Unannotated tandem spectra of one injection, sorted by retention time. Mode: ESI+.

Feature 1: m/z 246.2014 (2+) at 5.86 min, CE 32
mz:58.0656 ab:17 / mz:70.0652 ab:16 / mz:84.0804 ab:19 / mz:85.0285 ab:58 / mz:112.1121 ab:28 / mz:114.0551 ab:10 / mz:131.0500 ab:12 / mz:157.0855 ab:8 / mz:165.9017 ab:6 / mz:167.9178 ab:6 / mz:168.9250 ab:10 / mz:183.9127 ab:100 / mz:185.9288 ab:11 / mz:187.0961 ab:26 / mz:187.6447 ab:10 / mz:199.9440 ab:40 / mz:200.1071 ab:15 / mz:201.9240 ab:21 / mz:203.9394 ab:18 / mz:209.1595 ab:12 / mz:213.9595 ab:33 / mz:217.9539 ab:51 / mz:218.1197 ab:7 / mz:231.9701 ab:31 / mz:237.6877 ab:62 / mz:238.1917 ab:14 / mz:363.2650 ab:16 / mz:434.3419 ab:7

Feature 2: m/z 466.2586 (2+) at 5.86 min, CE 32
mz:72.0807 ab:25 / mz:74.0601 ab:35 / mz:84.0446 ab:16 / mz:84.0806 ab:13 / mz:86.0962 ab:14 / mz:101.0712 ab:9 / mz:102.0551 ab:17 / mz:129.1026 ab:36 / mz:130.0865 ab:10 / mz:140.0707 ab:35 / mz:147.1132 ab:15 / mz:168.0657 ab:20 / mz:185.0919 ab:16 / mz:203.1027 ab:100 / mz:215.1393 ab:18 / mz:226.1181 ab:15 / mz:231.0979 ab:73 / mz:243.1344 ab:22 / mz:244.1295 ab:13 / mz:261.1565 ab:37 / mz:342.2063 ab:10 / mz:360.1378 ab:14 / mz:360.2266 ab:25 / mz:459.2916 ab:17 / mz:466.2562 ab:10 / mz:572.3837 ab:15 / mz:701.4235 ab:41 / mz:702.4084 ab:11

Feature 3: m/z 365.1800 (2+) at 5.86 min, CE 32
mz:70.0291 ab:17 / mz:70.0653 ab:100 / mz:84.0810 ab:7 / mz:86.0963 ab:4 / mz:112.0883 ab:5 / mz:112.1118 ab:7 / mz:115.0867 ab:4 / mz:129.1387 ab:11 / mz:229.1559 ab:22 / mz:239.2230 ab:4 / mz:251.1038 ab:6 / mz:255.1085 ab:5 / mz:277.1236 ab:4 / mz:285.6334 ab:5 / mz:291.1190 ab:7 / mz:299.6305 ab:15 / mz:329.2524 ab:5 / mz:342.1759 ab:11 / mz:358.1826 ab:4 / mz:359.1711 ab:5 / mz:365.1807 ab:6 / mz:386.1789 ab:5 / mz:387.1626 ab:10 / mz:456.1773 ab:6 / mz:473.2149 ab:6 / mz:484.1776 ab:10 / mz:501.2039 ab:29 / mz:502.2095 ab:6

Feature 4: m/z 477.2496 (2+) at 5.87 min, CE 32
mz:72.0805 ab:9 / mz:74.0601 ab:15 / mz:84.0446 ab:11 / mz:84.0809 ab:21 / mz:86.0968 ab:11 / mz:101.0699 ab:4 / mz:102.0550 ab:5 / mz:110.0711 ab:8 / mz:129.1021 ab:13 / mz:130.0487 ab:3 / mz:130.0856 ab:5 / mz:140.0710 ab:8 / mz:147.0762 ab:4 / mz:147.1133 ab:6 / mz:156.0779 ab:4 / mz:168.0658 ab:6 / mz:185.0922 ab:3 / mz:203.1039 ab:23 / mz:231.0969 ab:11 / mz:360.1472 ab:5 / mz:455.2298 ab:3 / mz:466.2661 ab:4 / mz:468.7520 ab:3 / mz:477.2494 ab:100 / mz:595.3089 ab:7 / mz:706.3726 ab:4 / mz:723.3922 ab:12 / mz:724.3811 ab:5

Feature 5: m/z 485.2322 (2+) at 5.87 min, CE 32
mz:72.0809 ab:5 / mz:74.0601 ab:7 / mz:84.0446 ab:6 / mz:84.0811 ab:26 / mz:86.0972 ab:8 / mz:102.0556 ab:4 / mz:110.0719 ab:11 / mz:129.1029 ab:9 / mz:285.1193 ab:8 / mz:297.1497 ab:5 / mz:352.6721 ab:6 / mz:353.1607 ab:5 / mz:354.6640 ab:7 / mz:399.1736 ab:5 / mz:399.6770 ab:5 / mz:412.6700 ab:9 / mz:421.1841 ab:27 / mz:421.6821 ab:7 / mz:454.2055 ab:6 / mz:454.7045 ab:9 / mz:460.2413 ab:4 / mz:463.2238 ab:13 / mz:476.2348 ab:19 / mz:476.7230 ab:22 / mz:477.2237 ab:8 / mz:478.2354 ab:6 / mz:485.2317 ab:100 / mz:841.3290 ab:5

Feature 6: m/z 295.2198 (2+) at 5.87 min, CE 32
mz:58.0655 ab:28 / mz:84.0809 ab:36 / mz:85.0883 ab:16 / mz:98.0967 ab:12 / mz:112.1123 ab:79 / mz:120.0805 ab:19 / mz:129.1389 ab:29 / mz:166.0867 ab:17 / mz:186.1961 ab:7 / mz:190.8720 ab:7 / mz:191.1074 ab:8 / mz:203.2240 ab:20 / mz:219.1387 ab:6 / mz:236.8774 ab:8 / mz:255.7067 ab:17 / mz:262.8957 ab:6 / mz:264.2209 ab:15 / mz:264.7166 ab:11 / mz:264.9936 ab:7 / mz:273.2256 ab:13 / mz:277.7010 ab:10 / mz:286.2151 ab:14 / mz:286.7069 ab:32 / mz:287.2067 ab:7 / mz:295.2210 ab:100 / mz:356.2596 ab:7 / mz:369.2045 ab:23 / mz:374.2714 ab:18

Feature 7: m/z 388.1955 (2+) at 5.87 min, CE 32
mz:60.0444 ab:10 / mz:67.2474 ab:9 / mz:84.0331 ab:8 / mz:84.0446 ab:28 / mz:84.0805 ab:40 / mz:86.0967 ab:57 / mz:109.0857 ab:10 / mz:129.0672 ab:23 / mz:129.1025 ab:100 / mz:130.0498 ab:12 / mz:131.0818 ab:16 / mz:132.1025 ab:26 / mz:175.0724 ab:33 / mz:240.1400 ab:11 / mz:242.1150 ab:10 / mz:260.1993 ab:24 / mz:286.1104 ab:9 / mz:366.2007 ab:10 / mz:490.2809 ab:20

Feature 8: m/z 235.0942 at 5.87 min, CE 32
mz:205.0898 ab:8 / mz:207.0571 ab:6 / mz:220.9814 ab:10 / mz:235.0948 ab:100

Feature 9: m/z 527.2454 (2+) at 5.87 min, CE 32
mz:74.0598 ab:12 / mz:84.0446 ab:55 / mz:84.0810 ab:72 / mz:86.0963 ab:100 / mz:102.0548 ab:14 / mz:110.0717 ab:81 / mz:126.0932 ab:14 / mz:129.1024 ab:49 / mz:130.0501 ab:25 / mz:136.0754 ab:12 / mz:147.0769 ab:22 / mz:161.0934 ab:13 / mz:167.1735 ab:11 / mz:185.1658 ab:26 / mz:226.1200 ab:16 / mz:261.0607 ab:19 / mz:263.0580 ab:16 / mz:266.1219 ab:13 / mz:294.5897 ab:13 / mz:367.1562 ab:13 / mz:464.2070 ab:11 / mz:468.7446 ab:21 / mz:505.2241 ab:14 / mz:505.4791 ab:25 / mz:516.4858 ab:32 / mz:516.7381 ab:15 / mz:796.6595 ab:13 / mz:839.3550 ab:12

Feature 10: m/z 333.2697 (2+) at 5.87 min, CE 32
mz:58.0653 ab:14 / mz:75.0911 ab:3 / mz:84.0807 ab:22 / mz:112.1122 ab:37 / mz:129.1389 ab:9 / mz:249.1984 ab:3 / mz:256.7133 ab:5 / mz:264.7121 ab:9 / mz:265.2132 ab:4 / mz:265.7194 ab:4 / mz:273.2134 ab:4 / mz:273.7172 ab:15 / mz:274.2157 ab:5 / mz:296.2296 ab:15 / mz:296.7294 ab:4 / mz:302.2433 ab:3 / mz:310.7544 ab:5 / mz:315.1907 ab:3 / mz:324.2502 ab:3 / mz:324.7557 ab:21 / mz:325.2563 ab:6 / mz:333.2703 ab:100 / mz:418.3017 ab:3 / mz:492.3808 ab:8 / mz:537.4008 ab:15 / mz:538.4216 ab:4 / mz:591.4393 ab:3 / mz:608.4747 ab:3

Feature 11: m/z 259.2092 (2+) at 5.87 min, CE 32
mz:58.0656 ab:24 / mz:60.0812 ab:10 / mz:84.0809 ab:30 / mz:85.0286 ab:100 / mz:86.0319 ab:43 / mz:112.1122 ab:42 / mz:129.1390 ab:8 / mz:130.0496 ab:8 / mz:135.1021 ab:8 / mz:150.9210 ab:8 / mz:164.9003 ab:17 / mz:183.9103 ab:8 / mz:195.0459 ab:11 / mz:196.1336 ab:23 / mz:200.1008 ab:19 / mz:201.6608 ab:23 / mz:202.9128 ab:8 / mz:213.1636 ab:7 / mz:218.8693 ab:27 / mz:227.9388 ab:11 / mz:233.4020 ab:8 / mz:242.1424 ab:8 / mz:244.9253 ab:8 / mz:250.6956 ab:87 / mz:251.1987 ab:24 / mz:251.7036 ab:10 / mz:389.2800 ab:29 / mz:507.1685 ab:8

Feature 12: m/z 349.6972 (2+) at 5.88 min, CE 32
mz:70.0654 ab:100 / mz:112.1133 ab:24 / mz:126.0560 ab:8 / mz:174.9747 ab:10 / mz:181.1166 ab:21 / mz:195.1136 ab:18 / mz:213.1247 ab:16 / mz:215.8037 ab:11 / mz:219.0154 ab:10 / mz:237.0233 ab:9 / mz:243.6406 ab:18 / mz:261.0609 ab:40 / mz:262.0654 ab:11 / mz:279.0717 ab:8 / mz:292.1651 ab:14 / mz:302.7921 ab:11 / mz:389.2179 ab:43

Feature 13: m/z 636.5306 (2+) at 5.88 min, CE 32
mz:110.0715 ab:30 / mz:129.1028 ab:19 / mz:130.0500 ab:9 / mz:147.0767 ab:12 / mz:159.2859 ab:10 / mz:173.1285 ab:8 / mz:242.1503 ab:9 / mz:425.1289 ab:9 / mz:443.1383 ab:14 / mz:601.1827 ab:26 / mz:619.1893 ab:100

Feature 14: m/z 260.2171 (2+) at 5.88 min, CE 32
mz:58.0654 ab:20 / mz:84.0810 ab:21 / mz:98.0968 ab:6 / mz:112.1122 ab:26 / mz:129.1398 ab:3 / mz:131.1203 ab:3 / mz:135.1173 ab:3 / mz:138.1288 ab:3 / mz:174.9716 ab:3 / mz:183.9135 ab:4 / mz:185.9273 ab:3 / mz:203.9409 ab:3 / mz:205.1641 ab:3 / mz:213.9215 ab:2 / mz:213.9614 ab:4 / mz:214.1716 ab:5 / mz:227.9395 ab:4 / mz:242.7019 ab:5 / mz:251.1986 ab:9 / mz:251.7040 ab:100 / mz:252.2056 ab:24 / mz:260.2188 ab:76 / mz:301.2158 ab:3 / mz:334.2399 ab:2 / mz:374.2729 ab:4 / mz:391.2967 ab:22 / mz:392.3015 ab:4 / mz:462.3718 ab:8

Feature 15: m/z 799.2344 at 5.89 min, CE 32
mz:64.0057 ab:1 / mz:70.0651 ab:3 / mz:86.0976 ab:1 / mz:110.0717 ab:2 / mz:115.0845 ab:1 / mz:129.1035 ab:2 / mz:441.6904 ab:1 / mz:781.2152 ab:2 / mz:799.2342 ab:100

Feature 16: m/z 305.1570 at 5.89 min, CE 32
mz:305.1572 ab:100 / mz:305.2841 ab:1 / mz:305.3236 ab:1

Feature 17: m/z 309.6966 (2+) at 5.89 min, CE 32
mz:84.0809 ab:47 / mz:85.0648 ab:2 / mz:110.0714 ab:13 / mz:130.0865 ab:11 / mz:156.0773 ab:7 / mz:160.0868 ab:3 / mz:220.1337 ab:2 / mz:222.1600 ab:5 / mz:247.1790 ab:3 / mz:255.1789 ab:8 / mz:256.1859 ab:25 / mz:256.6885 ab:9 / mz:264.1836 ab:24 / mz:264.6841 ab:8 / mz:277.6902 ab:3 / mz:278.1814 ab:43 / mz:278.6831 ab:15 / mz:286.6943 ab:9 / mz:287.1874 ab:18 / mz:287.6890 ab:6 / mz:300.6923 ab:2 / mz:309.6970 ab:100 / mz:316.2277 ab:2 / mz:334.2380 ab:24 / mz:335.2415 ab:4 / mz:443.2981 ab:5 / mz:463.3199 ab:5 / mz:489.3040 ab:6

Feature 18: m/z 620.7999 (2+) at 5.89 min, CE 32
mz:86.0965 ab:17 / mz:101.0712 ab:3 / mz:102.0553 ab:3 / mz:110.0715 ab:48 / mz:129.1021 ab:6 / mz:130.0503 ab:3 / mz:147.0765 ab:4 / mz:173.1288 ab:4 / mz:185.1654 ab:5 / mz:197.1044 ab:3 / mz:225.0974 ab:8 / mz:254.1248 ab:5 / mz:285.1202 ab:12 / mz:372.1467 ab:5 / mz:538.2700 ab:3 / mz:547.2769 ab:3 / mz:611.7938 ab:4 / mz:612.2869 ab:5 / mz:620.8020 ab:100 / mz:643.2823 ab:13 / mz:644.2893 ab:3 / mz:751.3740 ab:3 / mz:756.3874 ab:5 / mz:757.3797 ab:4 / mz:841.4395 ab:4 / mz:869.4529 ab:5 / mz:938.4741 ab:5 / mz:956.4827 ab:7

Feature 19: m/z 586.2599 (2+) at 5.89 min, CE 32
mz:86.0966 ab:13 / mz:88.0400 ab:4 / mz:110.0716 ab:21 / mz:130.0656 ab:3 / mz:141.1020 ab:4 / mz:156.1024 ab:6 / mz:158.0912 ab:3 / mz:175.1193 ab:10 / mz:183.1133 ab:3 / mz:201.1237 ab:42 / mz:229.1178 ab:6 / mz:253.0929 ab:7 / mz:276.1671 ab:3 / mz:357.6700 ab:7 / mz:415.1870 ab:3 / mz:462.2469 ab:11 / mz:472.2068 ab:11 / mz:472.7055 ab:4 / mz:528.7455 ab:4 / mz:534.2308 ab:3 / mz:577.2685 ab:12 / mz:577.7467 ab:6 / mz:578.2599 ab:4 / mz:586.2614 ab:100 / mz:714.3331 ab:8 / mz:829.3678 ab:4 / mz:943.4025 ab:7 / mz:944.3950 ab:3

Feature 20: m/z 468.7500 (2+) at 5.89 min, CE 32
mz:70.0653 ab:31 / mz:84.0448 ab:10 / mz:84.0809 ab:10 / mz:86.0963 ab:16 / mz:101.0710 ab:5 / mz:110.0715 ab:62 / mz:129.1025 ab:20 / mz:130.0501 ab:28 / mz:141.1028 ab:14 / mz:147.0765 ab:41 / mz:155.0921 ab:6 / mz:169.0980 ab:5 / mz:181.1082 ab:4 / mz:201.1246 ab:5 / mz:209.1021 ab:11 / mz:260.1593 ab:6 / mz:266.1268 ab:5 / mz:306.1568 ab:9 / mz:381.1512 ab:5 / mz:384.7032 ab:37 / mz:385.2051 ab:12 / mz:420.2222 ab:9 / mz:425.2179 ab:7 / mz:459.7476 ab:6 / mz:460.2367 ab:6 / mz:468.7497 ab:100 / mz:549.2385 ab:6 / mz:631.3431 ab:6

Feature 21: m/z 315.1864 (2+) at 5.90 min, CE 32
mz:68.1594 ab:6 / mz:76.2644 ab:7 / mz:95.0606 ab:17 / mz:110.0719 ab:17 / mz:153.4745 ab:7 / mz:165.3145 ab:7 / mz:216.3531 ab:7 / mz:261.1844 ab:15 / mz:262.9122 ab:8 / mz:270.1894 ab:100 / mz:270.6912 ab:30 / mz:283.0484 ab:18 / mz:285.0225 ab:11 / mz:293.1912 ab:66 / mz:293.6917 ab:20 / mz:301.0606 ab:69 / mz:516.7173 ab:9

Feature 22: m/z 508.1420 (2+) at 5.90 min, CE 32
mz:72.0806 ab:6 / mz:84.0808 ab:4 / mz:86.0960 ab:7 / mz:110.0714 ab:5 / mz:119.0834 ab:2 / mz:269.0259 ab:3 / mz:508.1408 ab:100 / mz:993.2911 ab:20 / mz:994.3130 ab:12

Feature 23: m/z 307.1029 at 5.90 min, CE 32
mz:87.8905 ab:2 / mz:112.1132 ab:3 / mz:149.0683 ab:4 / mz:158.0185 ab:7 / mz:160.0352 ab:5 / mz:216.0482 ab:35 / mz:292.9254 ab:3 / mz:307.1023 ab:100

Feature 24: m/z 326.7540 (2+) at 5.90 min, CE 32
mz:58.0654 ab:16 / mz:60.1910 ab:14 / mz:84.0805 ab:29 / mz:98.9837 ab:59 / mz:110.0715 ab:15 / mz:112.1123 ab:40 / mz:174.9937 ab:16 / mz:205.9785 ab:14 / mz:291.0616 ab:19 / mz:300.0682 ab:29 / mz:302.7870 ab:13 / mz:309.0705 ab:44 / mz:317.7375 ab:17 / mz:318.2435 ab:27 / mz:326.7551 ab:100

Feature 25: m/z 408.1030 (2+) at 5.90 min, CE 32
mz:62.7149 ab:7 / mz:78.1829 ab:8 / mz:96.6970 ab:8 / mz:110.0716 ab:9 / mz:119.6044 ab:9 / mz:139.7613 ab:8 / mz:159.0489 ab:20 / mz:177.0572 ab:12 / mz:206.4687 ab:8 / mz:227.2380 ab:8 / mz:247.0457 ab:11 / mz:284.0549 ab:21 / mz:363.0782 ab:19 / mz:372.0820 ab:41 / mz:381.0876 ab:100 / mz:381.5896 ab:38 / mz:390.0927 ab:66 / mz:390.5971 ab:25 / mz:399.0987 ab:28 / mz:399.6002 ab:12

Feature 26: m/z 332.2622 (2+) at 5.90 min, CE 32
mz:54.6828 ab:17 / mz:58.0656 ab:19 / mz:60.2791 ab:15 / mz:60.4566 ab:12 / mz:73.8261 ab:12 / mz:83.0508 ab:14 / mz:84.0810 ab:40 / mz:110.0719 ab:13 / mz:112.1123 ab:43 / mz:120.0816 ab:74 / mz:129.1038 ab:13 / mz:130.0889 ab:13 / mz:243.4718 ab:16 / mz:295.2196 ab:18 / mz:323.7498 ab:32 / mz:332.2625 ab:100 / mz:417.0417 ab:15 / mz:607.8150 ab:15

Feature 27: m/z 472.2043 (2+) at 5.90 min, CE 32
mz:70.0655 ab:12 / mz:72.0812 ab:24 / mz:84.0445 ab:8 / mz:86.0966 ab:22 / mz:88.0400 ab:11 / mz:102.0549 ab:8 / mz:110.0714 ab:78 / mz:158.0928 ab:9 / mz:175.1193 ab:21 / mz:185.1656 ab:13 / mz:201.1241 ab:10 / mz:225.0996 ab:9 / mz:253.0928 ab:15 / mz:276.1685 ab:8 / mz:349.1252 ab:7 / mz:357.6718 ab:43 / mz:358.1689 ab:11 / mz:397.6661 ab:9 / mz:415.1779 ab:11 / mz:420.1761 ab:14 / mz:455.1860 ab:10 / mz:462.2377 ab:22 / mz:463.2113 ab:12 / mz:463.6920 ab:30 / mz:464.1983 ab:12 / mz:472.2054 ab:100 / mz:577.2701 ab:22 / mz:714.3251 ab:8

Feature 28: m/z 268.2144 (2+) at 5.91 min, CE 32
mz:55.0552 ab:15 / mz:58.0655 ab:46 / mz:72.0812 ab:16 / mz:84.0809 ab:59 / mz:98.0972 ab:22 / mz:112.1122 ab:98 / mz:129.1394 ab:43 / mz:136.0616 ab:17 / mz:157.1514 ab:14 / mz:194.6495 ab:13 / mz:203.2233 ab:19 / mz:209.6588 ab:83 / mz:210.1602 ab:21 / mz:217.1227 ab:17 / mz:218.1687 ab:80 / mz:218.6719 ab:21 / mz:253.8825 ab:17 / mz:259.2096 ab:16 / mz:259.7019 ab:100 / mz:260.2039 ab:26 / mz:268.2178 ab:93 / mz:519.1464 ab:14

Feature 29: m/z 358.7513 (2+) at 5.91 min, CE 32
mz:63.3455 ab:24 / mz:64.6704 ab:23 / mz:75.8857 ab:24 / mz:84.0809 ab:38 / mz:109.2949 ab:25 / mz:112.1129 ab:49 / mz:116.0709 ab:97 / mz:138.7480 ab:30 / mz:197.8420 ab:26 / mz:197.8841 ab:24 / mz:215.1381 ab:34 / mz:358.7516 ab:100 / mz:589.3784 ab:28

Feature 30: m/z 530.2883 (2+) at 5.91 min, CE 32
mz:84.0445 ab:35 / mz:84.0811 ab:26 / mz:86.0964 ab:27 / mz:101.0711 ab:15 / mz:102.0554 ab:34 / mz:129.1025 ab:58 / mz:130.0862 ab:15 / mz:140.0705 ab:33 / mz:147.1128 ab:23 / mz:184.1083 ab:19 / mz:185.0921 ab:20 / mz:212.1035 ab:17 / mz:213.0867 ab:16 / mz:226.1193 ab:18 / mz:241.0823 ab:18 / mz:244.1300 ab:17 / mz:259.0922 ab:19 / mz:261.1554 ab:48 / mz:360.2254 ab:37 / mz:459.2950 ab:26 / mz:470.1895 ab:13 / mz:471.1697 ab:18 / mz:521.2827 ab:100 / mz:521.7841 ab:51 / mz:530.2859 ab:11 / mz:572.3777 ab:14 / mz:583.2725 ab:14 / mz:584.2498 ab:12

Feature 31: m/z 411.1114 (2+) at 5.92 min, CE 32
mz:84.0442 ab:14 / mz:84.0802 ab:21 / mz:84.7633 ab:10 / mz:86.0965 ab:34 / mz:87.0997 ab:12 / mz:88.0518 ab:10 / mz:89.3198 ab:9 / mz:110.0718 ab:16 / mz:129.1035 ab:9 / mz:136.0753 ab:10 / mz:160.7156 ab:9 / mz:182.0848 ab:13 / mz:195.0868 ab:9 / mz:231.6431 ab:10 / mz:251.1052 ab:12 / mz:286.9303 ab:10 / mz:297.1076 ab:20 / mz:298.1107 ab:30 / mz:298.6581 ab:9 / mz:302.8192 ab:11 / mz:411.1079 ab:100 / mz:793.6743 ab:10 / mz:799.2296 ab:42 / mz:800.2192 ab:14

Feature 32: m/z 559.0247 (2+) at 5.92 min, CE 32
mz:84.0448 ab:32 / mz:84.0808 ab:17 / mz:86.0965 ab:52 / mz:100.0756 ab:11 / mz:110.0714 ab:100 / mz:120.0805 ab:13 / mz:129.1024 ab:27 / mz:130.0500 ab:11 / mz:147.0764 ab:12 / mz:187.1071 ab:25 / mz:197.1019 ab:11 / mz:215.1024 ab:14 / mz:225.0984 ab:11 / mz:429.1924 ab:14 / mz:497.2595 ab:12 / mz:543.5208 ab:12 / mz:543.7744 ab:27 / mz:544.0148 ab:19 / mz:548.0254 ab:58 / mz:548.2731 ab:70 / mz:548.5327 ab:29 / mz:553.7717 ab:18 / mz:610.3268 ab:26 / mz:610.8197 ab:13 / mz:659.0058 ab:29 / mz:659.3333 ab:23 / mz:659.6603 ab:12 / mz:857.3699 ab:12

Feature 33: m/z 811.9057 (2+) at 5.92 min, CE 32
mz:120.0810 ab:29 / mz:129.1025 ab:21 / mz:253.1224 ab:5 / mz:566.2592 ab:5 / mz:717.3549 ab:6 / mz:730.8770 ab:25 / mz:731.3702 ab:17 / mz:742.8799 ab:76 / mz:743.3696 ab:43 / mz:748.8797 ab:5 / mz:751.8817 ab:12 / mz:752.3900 ab:9 / mz:754.8641 ab:5 / mz:760.8627 ab:5 / mz:763.8843 ab:14 / mz:764.3772 ab:8 / mz:769.8891 ab:35 / mz:770.3783 ab:18 / mz:775.8855 ab:34 / mz:776.3767 ab:17 / mz:784.8915 ab:54 / mz:785.3860 ab:30 / mz:793.8928 ab:24 / mz:794.3884 ab:15 / mz:802.9005 ab:100 / mz:803.3993 ab:56 / mz:811.9100 ab:24 / mz:892.4376 ab:8

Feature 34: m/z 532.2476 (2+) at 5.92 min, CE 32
mz:84.0444 ab:36 / mz:84.0808 ab:40 / mz:86.0965 ab:100 / mz:101.0706 ab:22 / mz:102.0552 ab:25 / mz:106.0502 ab:10 / mz:110.0717 ab:34 / mz:120.0812 ab:42 / mz:129.1023 ab:63 / mz:130.0507 ab:14 / mz:140.0720 ab:17 / mz:147.0772 ab:11 / mz:159.0471 ab:10 / mz:173.1293 ab:14 / mz:185.1659 ab:46 / mz:213.1591 ab:12 / mz:226.1202 ab:11 / mz:231.0983 ab:12 / mz:241.0834 ab:11 / mz:259.0923 ab:9 / mz:522.7822 ab:17 / mz:619.3137 ab:9 / mz:627.9750 ab:12 / mz:633.3204 ab:18 / mz:633.6568 ab:40 / mz:633.9808 ab:19 / mz:665.3231 ab:10 / mz:894.4736 ab:9

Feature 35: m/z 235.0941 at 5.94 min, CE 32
mz:84.0815 ab:8 / mz:84.9594 ab:8 / mz:95.8862 ab:9 / mz:104.0700 ab:13 / mz:120.0803 ab:19 / mz:179.1071 ab:11 / mz:205.0788 ab:9 / mz:207.0552 ab:8 / mz:217.0835 ab:14 / mz:217.1270 ab:10 / mz:220.9883 ab:11 / mz:235.0948 ab:100

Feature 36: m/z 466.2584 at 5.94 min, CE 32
mz:70.0651 ab:100 / mz:72.0806 ab:81 / mz:84.0444 ab:82 / mz:84.0805 ab:70 / mz:86.0963 ab:82 / mz:101.0706 ab:43 / mz:102.0550 ab:44 / mz:110.0709 ab:93 / mz:129.1029 ab:54 / mz:161.0916 ab:33 / mz:223.1440 ab:54 / mz:241.1522 ab:29

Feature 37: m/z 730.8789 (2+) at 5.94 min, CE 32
mz:120.0808 ab:13 / mz:129.1023 ab:14 / mz:185.0925 ab:1 / mz:197.1035 ab:2 / mz:214.1263 ab:1 / mz:222.1245 ab:2 / mz:240.1335 ab:2 / mz:253.1188 ab:2 / mz:296.1236 ab:1 / mz:314.1344 ab:1 / mz:540.3034 ab:1 / mz:569.3135 ab:1 / mz:590.8268 ab:2 / mz:591.3244 ab:1 / mz:604.8227 ab:5 / mz:605.3188 ab:2 / mz:664.3562 ab:2 / mz:664.8626 ab:1 / mz:678.3570 ab:5 / mz:678.8594 ab:3 / mz:721.8815 ab:3 / mz:722.3624 ab:2 / mz:730.8823 ab:100 / mz:782.4266 ab:1 / mz:867.5150 ab:2 / mz:892.4518 ab:3 / mz:895.5142 ab:1 / mz:1208.6660 ab:1

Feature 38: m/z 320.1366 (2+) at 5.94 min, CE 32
mz:84.0445 ab:13 / mz:84.0809 ab:13 / mz:86.0965 ab:43 / mz:132.1022 ab:4 / mz:167.0132 ab:3 / mz:177.0612 ab:4 / mz:225.0175 ab:3 / mz:232.5766 ab:11 / mz:242.6079 ab:5 / mz:252.1016 ab:6 / mz:254.5881 ab:5 / mz:260.1990 ab:4 / mz:278.0803 ab:4 / mz:289.1183 ab:13 / mz:289.6136 ab:10 / mz:290.0450 ab:12 / mz:296.0916 ab:5 / mz:298.1234 ab:87 / mz:298.6244 ab:23 / mz:308.0547 ab:12 / mz:311.1323 ab:16 / mz:311.6292 ab:6 / mz:320.1368 ab:100 / mz:336.0503 ab:7 / mz:354.0576 ab:7 / mz:427.1864 ab:3 / mz:464.1416 ab:4 / mz:482.1548 ab:11

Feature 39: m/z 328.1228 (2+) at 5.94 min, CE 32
mz:84.0445 ab:57 / mz:84.0808 ab:32 / mz:86.0965 ab:100 / mz:132.1020 ab:25 / mz:141.0656 ab:7 / mz:169.0609 ab:15 / mz:240.5634 ab:9 / mz:240.9897 ab:12 / mz:260.1956 ab:6 / mz:262.0815 ab:8 / mz:266.0605 ab:8 / mz:274.1019 ab:13 / mz:283.1091 ab:11 / mz:284.0692 ab:18 / mz:294.0532 ab:21 / mz:297.1042 ab:26 / mz:297.6017 ab:13 / mz:305.6105 ab:10 / mz:306.0231 ab:6 / mz:306.1096 ab:76 / mz:306.6117 ab:23 / mz:312.0643 ab:71 / mz:313.0660 ab:12 / mz:319.1176 ab:10 / mz:324.0236 ab:9 / mz:328.1224 ab:20 / mz:351.0358 ab:10 / mz:480.1155 ab:10

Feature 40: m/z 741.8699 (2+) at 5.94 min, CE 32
mz:120.0811 ab:4 / mz:129.1025 ab:4 / mz:185.4475 ab:1 / mz:222.1249 ab:1 / mz:240.1357 ab:1 / mz:588.2360 ab:1 / mz:593.3044 ab:1 / mz:601.8153 ab:1 / mz:607.3034 ab:1 / mz:615.8150 ab:3 / mz:616.3104 ab:1 / mz:624.8273 ab:1 / mz:675.3450 ab:2 / mz:675.8533 ab:1 / mz:689.3553 ab:1 / mz:689.8485 ab:1 / mz:698.3583 ab:4 / mz:698.8494 ab:2 / mz:701.3190 ab:1 / mz:710.8732 ab:2 / mz:711.3683 ab:1 / mz:724.3596 ab:1 / mz:726.8666 ab:1 / mz:732.8738 ab:3 / mz:733.3578 ab:4 / mz:733.8427 ab:1 / mz:741.8740 ab:100 / mz:872.4703 ab:1

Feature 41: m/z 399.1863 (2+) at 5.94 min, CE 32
mz:56.0498 ab:11 / mz:74.0601 ab:94 / mz:74.7406 ab:7 / mz:84.0447 ab:56 / mz:84.0807 ab:10 / mz:86.0964 ab:15 / mz:95.6626 ab:9 / mz:101.0703 ab:12 / mz:102.0563 ab:16 / mz:133.0608 ab:33 / mz:140.0710 ab:27 / mz:155.0433 ab:16 / mz:168.0648 ab:18 / mz:185.0938 ab:25 / mz:203.1028 ab:100 / mz:213.0871 ab:16 / mz:226.0801 ab:20 / mz:231.0956 ab:43 / mz:264.0838 ab:9 / mz:360.1466 ab:12 / mz:399.1877 ab:26 / mz:438.2283 ab:15 / mz:453.2250 ab:11 / mz:478.2689 ab:15 / mz:550.2459 ab:26 / mz:567.2755 ab:59 / mz:568.2697 ab:12 / mz:696.3184 ab:20

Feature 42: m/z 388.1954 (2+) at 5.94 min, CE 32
mz:70.0648 ab:6 / mz:72.0809 ab:27 / mz:74.0597 ab:6 / mz:84.0443 ab:8 / mz:84.0804 ab:12 / mz:86.0959 ab:13 / mz:86.4645 ab:4 / mz:87.0552 ab:22 / mz:88.0394 ab:8 / mz:102.0552 ab:8 / mz:129.1016 ab:13 / mz:133.0611 ab:100 / mz:187.0723 ab:20 / mz:203.1035 ab:25 / mz:204.0986 ab:17 / mz:215.1402 ab:5 / mz:231.0979 ab:41 / mz:243.1322 ab:5 / mz:276.1649 ab:5 / mz:302.7935 ab:8 / mz:360.1365 ab:23 / mz:366.1955 ab:21 / mz:366.6943 ab:5 / mz:404.2684 ab:5 / mz:455.2069 ab:6 / mz:473.2238 ab:10 / mz:677.6736 ab:5 / mz:708.0241 ab:5

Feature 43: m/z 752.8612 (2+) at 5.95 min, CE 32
mz:110.0718 ab:2 / mz:129.1021 ab:2 / mz:393.1891 ab:1 / mz:618.2951 ab:1 / mz:626.8112 ab:1 / mz:700.8343 ab:1 / mz:701.3252 ab:1 / mz:709.3421 ab:2 / mz:713.3597 ab:1 / mz:721.8757 ab:2 / mz:722.3517 ab:1 / mz:722.8469 ab:3 / mz:723.3477 ab:2 / mz:725.8351 ab:1 / mz:728.8530 ab:2 / mz:729.3394 ab:3 / mz:731.8508 ab:2 / mz:733.8478 ab:1 / mz:734.8470 ab:3 / mz:735.3466 ab:3 / mz:737.8615 ab:8 / mz:738.3345 ab:4 / mz:742.8633 ab:1 / mz:743.3515 ab:1 / mz:743.8561 ab:8 / mz:744.3463 ab:10 / mz:744.8329 ab:3 / mz:752.8615 ab:100

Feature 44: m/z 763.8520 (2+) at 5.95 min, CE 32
mz:129.1031 ab:4 / mz:192.1030 ab:3 / mz:241.1556 ab:4 / mz:393.1873 ab:6 / mz:578.2463 ab:2 / mz:601.3188 ab:4 / mz:667.3333 ab:3 / mz:679.3320 ab:10 / mz:680.3401 ab:3 / mz:691.3265 ab:5 / mz:709.3389 ab:15 / mz:710.3444 ab:4 / mz:718.8332 ab:3 / mz:724.8536 ab:4 / mz:725.3420 ab:4 / mz:727.3473 ab:5 / mz:730.8500 ab:3 / mz:733.8439 ab:11 / mz:734.3314 ab:6 / mz:739.8427 ab:8 / mz:740.3350 ab:7 / mz:745.3654 ab:13 / mz:746.3538 ab:6 / mz:748.8468 ab:22 / mz:749.3336 ab:9 / mz:754.8494 ab:12 / mz:755.3394 ab:11 / mz:763.8539 ab:100

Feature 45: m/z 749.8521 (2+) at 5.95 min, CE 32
mz:110.0710 ab:2 / mz:120.0800 ab:1 / mz:129.1019 ab:6 / mz:222.1216 ab:1 / mz:236.9684 ab:1 / mz:261.7402 ab:1 / mz:444.1774 ab:1 / mz:591.7894 ab:1 / mz:608.7990 ab:1 / mz:695.3517 ab:2 / mz:695.8320 ab:1 / mz:704.8307 ab:2 / mz:705.3434 ab:1 / mz:706.3367 ab:2 / mz:710.8369 ab:5 / mz:711.3411 ab:2 / mz:717.3365 ab:3 / mz:719.8477 ab:6 / mz:720.3388 ab:3 / mz:725.8422 ab:5 / mz:726.3515 ab:4 / mz:732.3229 ab:1 / mz:734.8578 ab:10 / mz:735.3450 ab:7 / mz:740.8478 ab:10 / mz:741.3309 ab:6 / mz:749.8544 ab:100 / mz:1337.4282 ab:1

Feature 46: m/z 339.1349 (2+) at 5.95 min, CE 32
mz:58.0656 ab:11 / mz:84.0446 ab:67 / mz:84.0803 ab:24 / mz:86.0969 ab:22 / mz:141.0662 ab:9 / mz:167.0832 ab:9 / mz:169.0969 ab:10 / mz:269.1014 ab:25 / mz:277.6083 ab:13 / mz:278.1062 ab:100 / mz:278.1715 ab:8 / mz:278.6062 ab:30 / mz:287.1108 ab:11 / mz:291.1163 ab:16 / mz:291.6098 ab:16 / mz:292.1028 ab:36 / mz:292.6067 ab:19 / mz:300.1203 ab:21 / mz:300.6166 ab:20 / mz:301.1086 ab:78 / mz:301.6089 ab:26 / mz:314.0357 ab:9 / mz:314.1167 ab:38 / mz:314.6182 ab:17 / mz:317.0970 ab:17 / mz:320.0718 ab:15 / mz:323.1239 ab:20 / mz:387.1507 ab:10

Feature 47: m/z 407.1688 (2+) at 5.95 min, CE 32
mz:69.9687 ab:18 / mz:75.4855 ab:20 / mz:84.0810 ab:27 / mz:123.6560 ab:19 / mz:145.5289 ab:19 / mz:172.1222 ab:19 / mz:247.6206 ab:27 / mz:340.6493 ab:96 / mz:341.1514 ab:49 / mz:362.6657 ab:31 / mz:376.6456 ab:40 / mz:377.1486 ab:25 / mz:385.1554 ab:33 / mz:398.6582 ab:54 / mz:407.1744 ab:100

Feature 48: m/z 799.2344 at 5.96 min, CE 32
mz:91.9232 ab:3 / mz:110.0717 ab:6 / mz:129.1028 ab:5 / mz:138.0549 ab:3 / mz:516.7393 ab:3 / mz:622.5879 ab:3 / mz:799.2350 ab:100

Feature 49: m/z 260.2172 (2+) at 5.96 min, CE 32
mz:58.0654 ab:24 / mz:81.0696 ab:4 / mz:84.0810 ab:30 / mz:98.0965 ab:5 / mz:112.1122 ab:36 / mz:113.1150 ab:5 / mz:135.1179 ab:4 / mz:167.9181 ab:6 / mz:168.9248 ab:7 / mz:183.9125 ab:17 / mz:185.9277 ab:10 / mz:201.9237 ab:4 / mz:202.1609 ab:4 / mz:203.9383 ab:8 / mz:213.9221 ab:8 / mz:213.9597 ab:10 / mz:214.1678 ab:7 / mz:227.9375 ab:15 / mz:231.9738 ab:7 / mz:242.6994 ab:8 / mz:251.1977 ab:19 / mz:251.7037 ab:100 / mz:252.2062 ab:37 / mz:260.2183 ab:90 / mz:374.2682 ab:6 / mz:391.2951 ab:25 / mz:392.2934 ab:5 / mz:462.3636 ab:9

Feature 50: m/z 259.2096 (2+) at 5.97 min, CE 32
mz:56.0500 ab:11 / mz:58.0656 ab:29 / mz:81.0705 ab:6 / mz:84.0445 ab:39 / mz:84.0807 ab:50 / mz:86.0966 ab:16 / mz:98.0967 ab:11 / mz:112.1121 ab:38 / mz:129.1028 ab:30 / mz:164.8995 ab:12 / mz:183.9112 ab:12 / mz:195.0454 ab:12 / mz:201.6594 ab:36 / mz:202.1597 ab:8 / mz:202.9134 ab:9 / mz:213.9601 ab:7 / mz:218.8689 ab:24 / mz:220.8831 ab:8 / mz:222.1661 ab:13 / mz:227.9388 ab:9 / mz:240.1362 ab:11 / mz:244.9303 ab:16 / mz:249.4164 ab:6 / mz:250.6957 ab:100 / mz:251.1994 ab:24 / mz:259.2079 ab:77 / mz:389.2776 ab:20 / mz:492.8892 ab:6

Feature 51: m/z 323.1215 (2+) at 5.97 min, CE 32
mz:84.0445 ab:100 / mz:84.0810 ab:38 / mz:86.0963 ab:39 / mz:112.1128 ab:22 / mz:129.1397 ab:15 / mz:169.0623 ab:15 / mz:190.8718 ab:16 / mz:208.8855 ab:22 / mz:218.8700 ab:49 / mz:220.8873 ab:19 / mz:249.1591 ab:16 / mz:258.8670 ab:21 / mz:259.1218 ab:19 / mz:268.1286 ab:14 / mz:269.1001 ab:23 / mz:276.8730 ab:22 / mz:278.1064 ab:85 / mz:278.6074 ab:28 / mz:291.1284 ab:34 / mz:291.6268 ab:16 / mz:292.1055 ab:25 / mz:292.6081 ab:21 / mz:300.6201 ab:14 / mz:301.1107 ab:43 / mz:308.9130 ab:23 / mz:314.1136 ab:15 / mz:320.0759 ab:17 / mz:323.1181 ab:17

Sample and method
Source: Homo sapiens
Mass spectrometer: Thermo Q Exactive HF-X Orbitrap
Birth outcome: Not-live birth
Material: seminal plasma
Clinical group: low semen quality
Sample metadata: seminal quality: LSQ; chromatography: Reversed phase; Acquity UPLC HSS T3 C18 (100 x 2.1mm, 1.8um)
Title: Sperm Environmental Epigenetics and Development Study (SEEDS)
